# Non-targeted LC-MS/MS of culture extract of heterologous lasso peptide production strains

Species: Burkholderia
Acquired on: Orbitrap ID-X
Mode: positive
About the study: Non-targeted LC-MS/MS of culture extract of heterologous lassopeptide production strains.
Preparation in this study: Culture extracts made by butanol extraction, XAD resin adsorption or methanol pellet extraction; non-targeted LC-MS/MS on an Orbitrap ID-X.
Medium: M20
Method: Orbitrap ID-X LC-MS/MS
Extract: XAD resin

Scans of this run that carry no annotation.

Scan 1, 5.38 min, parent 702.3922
86.0976	95
116.0722	28
120.0825	17
128.1088	23
136.0777	11
138.0683	15
155.0837	13
159.0939	8
183.1517	20
184.1541	9
185.1677	8
211.1475	14
215.1427	38
243.1384	54
257.1539	34
281.1115	14
285.1502	100
293.1562	11
299.1228	41
302.1556	25
311.1659	21
321.1508	19
339.1615	15
345.1910	12
356.2238	25
387.2472	8
398.2363	58
401.2264	13
434.2369	19
452.2479	14
455.2968	15
488.2699	9
497.3066	29
514.3043	10
533.3033	9
587.3419	9

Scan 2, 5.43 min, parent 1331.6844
120.0804	6
199.1075	12
214.1184	11
227.1025	26
229.0929	11
267.1339	4
283.1036	4
299.1719	5
300.1306	22
328.1618	8
340.1865	13
368.1929	4
371.2038	4
382.1718	6
396.1891	4
399.1997	19
413.2153	8
455.2138	25
467.2612	5
478.2306	5
495.2542	10
498.2661	8
512.2825	15
566.3290	5
574.2870	6
577.3005	4
594.3246	12
602.2816	13
611.3506	20
703.3298	5
721.3393	100
820.4072	19
933.4929	4
950.5284	6
1212.6228	7
1331.6769	15

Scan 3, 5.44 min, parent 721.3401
86.0977	10
120.0826	39
197.1319	7
199.0885	4
199.1112	61
215.1428	4
225.1275	5
227.0673	3
227.0791	6
227.1068	100
229.1225	7
235.1122	12
249.1282	5
263.1074	4
267.1390	12
340.1512	4
340.1933	30
358.1679	5
364.1572	6
376.1949	4
437.2123	4
455.2227	53
477.2444	4
489.2070	5
495.2547	4
574.2987	12
602.2947	16

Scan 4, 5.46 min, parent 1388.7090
199.1074	22
212.0659	8
227.1022	42
229.0925	15
230.0766	6
300.1300	20
340.1858	16
422.1693	7
439.1953	10
455.2136	32
456.2185	28
457.2201	7
524.2850	9
525.2787	9
535.2509	7
538.2614	6
552.2783	16
553.2767	9
569.3057	10
570.3014	8
574.2867	9
602.2802	14
603.2856	6
623.3531	6
641.3788	6
651.3456	19
652.3465	17
668.3718	22
669.3708	23
721.3394	100
722.3430	75
820.4068	19
821.4112	23
1008.5463	12
1123.5706	6
1270.6455	13

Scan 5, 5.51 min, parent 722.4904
87.0452	17
89.0609	100
101.0611	5
103.0768	4
131.0723	4
133.0880	64
147.1039	6
177.1152	13
191.1310	3
221.1422	3

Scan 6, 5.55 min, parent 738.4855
87.0391	4
87.0458	25
89.0545	17
89.0615	100
101.0618	5
103.0775	6
131.0731	5
133.0761	8
133.0888	58
147.1048	8
175.1007	4
177.1162	12
221.1438	3

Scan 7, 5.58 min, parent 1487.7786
199.1070	25
227.1019	52
229.0922	20
230.0768	23
300.1297	25
301.1147	26
340.1860	23
355.1585	9
414.2001	10
439.1927	10
455.2134	41
456.2192	11
457.2157	10
513.2705	10
538.2615	16
539.2571	11
552.2820	11
555.2905	10
574.2859	10
602.2805	16
624.3392	14
651.3466	21
652.3375	19
668.3704	14
669.3610	26
721.3392	100
722.3437	20
750.4155	28
751.4089	29
767.4397	31
768.4304	88
820.4071	37
821.4110	15
1107.6133	15
1222.6355	9
1369.7087	19

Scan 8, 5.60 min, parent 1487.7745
199.1082	19
225.1605	8
227.1031	37
230.0778	28
301.1156	30
340.1882	23
369.1786	9
412.1853	9
414.2008	16
455.2154	37
457.2099	8
468.2430	9
511.2547	8
513.2708	12
525.2719	11
535.2509	8
538.2656	8
556.2767	11
570.2924	11
602.2844	14
624.3381	13
641.3640	9
651.3500	11
652.3374	20
669.3608	24
721.3422	100
740.4371	9
750.4195	13
751.4042	19
767.4431	8
768.4287	70
820.4101	30
1107.6061	13
1222.6381	12
1369.7040	15
1470.7466	8

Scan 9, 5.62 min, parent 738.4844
87.0454	20
89.0610	100
101.0613	5
103.0769	3
131.0725	5
133.0881	65
147.1040	5
175.0998	3
177.1154	13
191.1312	3
221.1425	3

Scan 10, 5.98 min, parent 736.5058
87.0452	20
89.0609	100
90.0643	6
101.0611	6
103.0768	6
131.0723	4
133.0879	60
134.0914	5
147.1038	7
177.1151	10
191.1309	4

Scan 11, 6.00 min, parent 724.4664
87.0391	4
87.0458	24
89.0546	17
89.0615	100
101.0618	5
103.0325	4
103.0412	30
103.0774	3
104.0445	6
117.0571	6
131.0731	5
133.0761	8
133.0888	61
147.1050	3
175.1005	4
177.1162	13
221.1437	4

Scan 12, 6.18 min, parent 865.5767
181.0969	4
185.1646	3
199.1075	4
278.1501	4
294.1815	7
296.1607	13
312.1922	6
365.2184	5
381.2501	8
391.2348	4
409.2454	17
425.2765	4
494.3337	6
522.3282	14
540.3393	3
556.3712	4
621.3976	11
635.4132	4
653.4230	100
734.4810	9
865.5746	7

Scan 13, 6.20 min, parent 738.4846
87.0452	24
89.0609	100
101.0611	8
103.0768	4
131.0723	4
133.0879	62
147.1039	4
177.1151	11
221.1422	3

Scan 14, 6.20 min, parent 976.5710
129.1019	39
136.0754	46
157.0969	24
199.1803	15
215.1390	22
229.1184	13
243.1341	25
249.1598	66
277.1550	43
286.1404	30
317.2227	16
334.1764	43
345.2176	13
354.2021	12
356.2181	14
399.2249	43
402.2397	15
405.2507	23
433.2449	16
467.2870	12
484.3149	14
512.3080	33
517.2656	20
534.2921	16
562.2876	42
576.3031	17
625.3924	24
630.3498	25
647.3762	32
675.3711	93
689.3875	16
743.4344	15
760.4595	27
788.4543	100
901.5391	47
976.5690	35

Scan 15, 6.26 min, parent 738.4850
87.0453	22
89.0609	100
101.0612	6
103.0769	4
131.0723	5
133.0880	62
147.1040	5
177.1152	12

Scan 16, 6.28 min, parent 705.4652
87.0453	21
89.0610	100
95.0868	3
101.0612	15
103.0768	12
131.0724	3
133.0880	45
147.1039	17
177.1153	6
191.1311	5
564.5184	24

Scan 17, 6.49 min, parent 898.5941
101.0594	15
103.0750	12
117.0907	3
129.0908	6
131.0700	8
133.0856	100
145.0856	3
147.1013	21
175.0964	6
177.1121	21
191.1277	9
205.1437	4
221.1386	5
235.1542	5
279.1803	3
283.1761	3
898.5953	13

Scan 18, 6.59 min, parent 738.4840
87.0452	19
89.0609	100
101.0611	4
103.0404	6
103.0768	3
131.0723	4
133.0880	60
147.1038	5
175.0995	3
177.1151	11
415.2433	4

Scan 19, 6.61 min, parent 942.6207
101.0593	12
103.0750	9
129.0907	5
131.0700	6
133.0856	100
147.1013	14
175.0963	5
177.1120	20
191.1278	9
221.1384	4
235.1541	5
279.1815	3
942.6217	11

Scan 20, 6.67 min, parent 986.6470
101.0594	10
103.0750	6
117.0907	3
129.0907	5
131.0701	7
133.0856	100
147.1013	11
175.0963	6
177.1121	22
191.1277	7
221.1385	5
235.1543	5
986.6499	13

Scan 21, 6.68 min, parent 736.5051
87.0452	21
89.0609	100
101.0611	20
103.0768	22
129.0929	3
131.0722	3
133.0879	46
147.1038	21
161.1197	3
177.1151	6
191.1310	9
205.1470	5
249.1744	3

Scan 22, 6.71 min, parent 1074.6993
103.0750	8
117.0908	4
127.0750	3
129.0907	7
131.0701	8
133.0856	100
147.1013	16
175.0963	7
177.1120	22
191.1276	8
221.1385	6
235.1542	4
1074.6959	21

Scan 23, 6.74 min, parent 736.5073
87.0453	19
89.0610	100
101.0612	20
103.0769	22
129.0930	3
133.0880	45
145.0883	3
147.1039	28
177.1152	7
191.1311	9
205.1473	5
235.1582	3

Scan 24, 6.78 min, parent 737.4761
87.0453	21
89.0610	100
90.0644	7
101.0612	10
103.0769	10
117.0928	3
131.0723	3
133.0881	57
134.0916	5
147.1040	12
177.1153	10
191.1310	5

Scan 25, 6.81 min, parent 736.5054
87.0452	17
89.0609	100
101.0611	15
103.0768	15
133.0880	58
147.1039	21
177.1151	7
191.1311	9
235.1581	3

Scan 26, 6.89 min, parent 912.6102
101.0594	21
103.0750	22
117.0907	3
127.0750	3
129.0907	7
131.0700	8
131.1064	3
133.0856	100
145.0856	5
147.1013	33
175.0963	5
177.1121	20
189.1119	4
191.1276	14
205.1434	5
221.1385	4
235.1541	7
249.1701	4
279.1808	4
912.6089	16

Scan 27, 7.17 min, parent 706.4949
87.0391	4
87.0458	23
89.0546	17
89.0615	100
101.0534	4
101.0617	28
103.0689	6
103.0774	37
115.0778	4
117.0935	4
131.0731	4
133.0762	5
133.0887	41
145.0891	4
147.1048	31
161.1209	6
177.1164	5
191.1323	8
205.1485	9
249.1759	4
565.5250	5

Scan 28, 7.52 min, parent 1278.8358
117.0906	4
127.0749	4
129.0906	6
131.0698	6
133.0855	100
147.1012	12
175.0961	5
177.1119	23
191.1276	8
221.1380	5
235.1537	5
1278.8329	25

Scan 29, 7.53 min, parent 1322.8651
117.0907	4
129.0906	8
131.0699	7
133.0856	100
147.1013	13
175.0961	6
177.1120	24
191.1277	8
221.1384	5
235.1539	4
279.1807	4
1322.8602	29

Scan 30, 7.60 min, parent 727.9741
87.0453	28
89.0609	100
90.0643	3
101.0612	7
102.0690	5
103.0769	4
117.0927	4
124.0825	3
129.0930	5
131.0723	4
133.0880	58
147.1038	4
177.1152	14
221.1422	3

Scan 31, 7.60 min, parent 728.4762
85.0666	3
87.0391	4
87.0458	26
89.0546	16
89.0615	100
90.0650	4
101.0618	8
102.0697	4
103.0775	4
117.0936	4
129.0939	5
131.0732	4
133.0762	7
133.0889	56
134.0924	4
147.1049	5
177.1163	13

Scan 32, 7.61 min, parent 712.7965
85.0661	3
87.0454	32
89.0610	100
90.0644	4
101.0613	6
102.0691	11
117.0929	6
124.0826	7
129.0931	4
131.0725	5
133.0881	58
134.0916	4
146.0961	3
175.0993	3
177.1153	18
221.1425	5

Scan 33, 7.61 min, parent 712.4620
85.0660	3
87.0453	34
89.0609	100
101.0612	7
102.0690	11
113.0613	3
117.0927	5
124.0825	6
129.0929	5
131.0723	5
133.0880	62
146.0961	4
155.1018	3
175.0998	3
177.1152	20
221.1423	6

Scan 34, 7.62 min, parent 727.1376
85.0660	4
87.0453	33
89.0610	100
101.0612	6
102.0690	12
117.0927	6
124.0826	8
129.0930	5
131.0724	5
133.0880	61
146.0961	4
175.0995	3
177.1152	20
221.1424	5

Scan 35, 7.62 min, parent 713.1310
85.0660	3
87.0453	32
89.0609	100
90.0644	7
101.0612	8
102.0690	10
103.0403	8
117.0563	4
117.0928	5
124.0826	6
129.0930	5
131.0724	5
133.0880	61
134.0913	6
177.1151	18
221.1422	4

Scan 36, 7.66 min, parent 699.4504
87.0453	31
89.0610	86
101.0612	9
103.0405	100
103.0769	5
117.0564	12
117.0928	4
129.0930	4
131.0723	4
133.0881	52
147.0677	6
147.1041	4
177.1153	15
221.1423	3

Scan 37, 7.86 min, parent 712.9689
85.0660	4
87.0452	29
89.0609	100
101.0611	10
102.0689	3
103.0768	5
117.0926	4
129.0929	6
131.0721	3
133.0879	56
147.1039	8
177.1151	13
191.1310	5

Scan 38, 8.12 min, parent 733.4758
85.0659	5
87.0452	39
89.0608	100
90.0642	4
101.0611	9
102.0689	14
113.0613	4
115.0882	3
117.0926	7
124.0824	8
129.0929	6
131.0722	5
133.0879	53
134.0912	4
146.0960	4
177.1150	18
221.1423	5

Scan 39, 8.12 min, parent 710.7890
85.0660	4
87.0452	38
89.0609	100
101.0611	7
102.0690	14
113.0614	3
117.0927	6
124.0824	8
129.0930	4
131.0723	5
133.0880	56
146.0960	6
168.1095	3
177.1151	19
221.1423	5

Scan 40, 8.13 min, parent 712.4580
85.0659	5
87.0453	38
89.0609	100
90.0643	6
101.0612	9
102.0690	9
103.0404	19
103.0768	4
117.0927	6
124.0825	6
129.0930	6
131.0723	5
133.0880	54
134.0914	6
146.0959	3
147.1037	3
177.1152	19
221.1424	4
